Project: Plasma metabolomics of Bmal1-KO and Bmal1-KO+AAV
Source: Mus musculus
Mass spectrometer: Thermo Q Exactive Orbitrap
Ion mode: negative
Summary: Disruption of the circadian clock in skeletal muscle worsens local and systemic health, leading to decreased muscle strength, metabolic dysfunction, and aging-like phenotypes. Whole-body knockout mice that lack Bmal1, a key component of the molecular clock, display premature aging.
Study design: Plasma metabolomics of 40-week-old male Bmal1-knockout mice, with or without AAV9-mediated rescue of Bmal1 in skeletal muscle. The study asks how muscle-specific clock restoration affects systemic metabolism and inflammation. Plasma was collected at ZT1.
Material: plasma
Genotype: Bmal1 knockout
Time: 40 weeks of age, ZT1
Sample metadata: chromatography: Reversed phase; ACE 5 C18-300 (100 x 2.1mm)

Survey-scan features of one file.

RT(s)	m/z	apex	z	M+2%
67	447.085	3.6e5	1	-
67	275.021	2.6e5	-	-
67	239.076	2.2e5	-	-
67	485.043	1.7e5	-	-
67	463.061	1.5e5	-	-
68	275.052	1.1e5	-	-
68	241.080	1.1e5	-	-
68	190.972	4.9e5	-	-
68	490.070	4.3e5	-	-
68	469.068	1.9e5	-	-
68	496.079	3.8e5	1	-
68	82.971	1.9e5	-	-
68	289.018	1.5e5	-	-
68	201.001	1.3e5	-	-
68	206.946	1.1e5	-	-
68	116.007	2.2e5	1	-
68	72.992	1.1e5	-	-
68	169.025	1.1e5	-	-
68	212.954	1.1e5	-	-
68	291.600	1.1e5	-	-
68	195.811	1.1e5	-	-
68	160.236	1.1e5	-	-
68	71.013	4.7e5	-	-
68	332.001	2.1e5	-	-
68	232.065	1.4e5	-	-
68	192.969	1.4e5	-	-
68	365.019	1.3e5	-	-
68	380.994	9.9e4	-	-
69	316.028	4.6e5	-	-
69	512.052	4.0e5	1	-
69	197.807	1.2e5	-	-
69	235.955	1.0e5	-	-
69	343.039	4.7e5	1	-
69	386.033	2.2e5	-	-
69	359.012	2.1e5	-	-
69	534.034	1.2e5	-	-
69	213.051	2.5e5	-	-
69	228.012	2.1e5	-	-
69	475.101	1.8e5	-	-
69	398.080	1.1e5	-	-
69	518.060	1.1e5	-	-
69	275.089	1.1e5	-	-
69	253.044	1.5e5	-	-
69	356.006	1.0e5	-	-
69	577.173	9.7e4	-	-
69	255.940	2.3e5	-	-
69	228.099	1.1e5	-	-
70	152.996	2.9e5	-	-
70	239.966	2.7e5	-	-
70	240.099	2.6e5	1	-
70	251.064	1.5e5	-	-
70	160.233	1.3e5	-	-
70	265.967	1.1e5	-	-
70	204.004	1.1e5	-	-
70	159.813	1.1e5	-	-
70	416.142	2.4e5	1	-
70	233.957	2.2e5	-	-
70	230.086	1.4e5	-	-
70	249.994	1.3e5	-	-
70	142.014	1.2e5	-	-
70	175.024	6.2e5	1	-
70	321.057	3.5e5	1	-
70	110.899	2.7e5	-	-
70	121.029	2.3e5	-	-
70	88.040	1.9e5	-	-
70	295.007	1.0e5	-	-
70	94.925	4.3e5	-	-
70	452.118	3.9e5	1	29
70	108.902	3.4e5	-	-
70	161.022	3.4e5	-	-
70	172.073	3.2e5	-	-
70	157.062	1.6e5	-	-
70	115.040	1.4e5	-	-
71	196.072	8.1e5	1	-
71	332.146	4.4e5	-	-
71	200.032	2.3e5	-	-
71	130.014	1.0e5	-	-
71	180.030	8.2e5	1	-
71	192.981	7.1e5	1	7
71	92.927	5.9e5	-	-
71	259.093	4.1e5	1	-
71	149.045	3.3e5	-	-
71	389.113	2.9e5	1	-
71	136.040	4.2e5	1	-
71	120.996	1.2e5	-	-
71	226.995	1.1e5	-	-
71	304.010	1.1e5	-	-
71	201.051	1.8e5	-	-
71	129.056	9.4e4	-	-
71	520.171	5.0e5	1	5
71	318.076	2.7e5	-	-
71	200.965	2.6e5	-	-
71	558.126	2.3e5	1	17
71	118.931	2.0e5	-	-
71	174.030	1.7e5	-	-
71	110.970	1.6e5	-	-
71	242.940	1.6e5	-	-
72	542.152	6.3e5	1	-
72	286.040	5.4e5	1	41
72	98.007	5.0e5	-	-
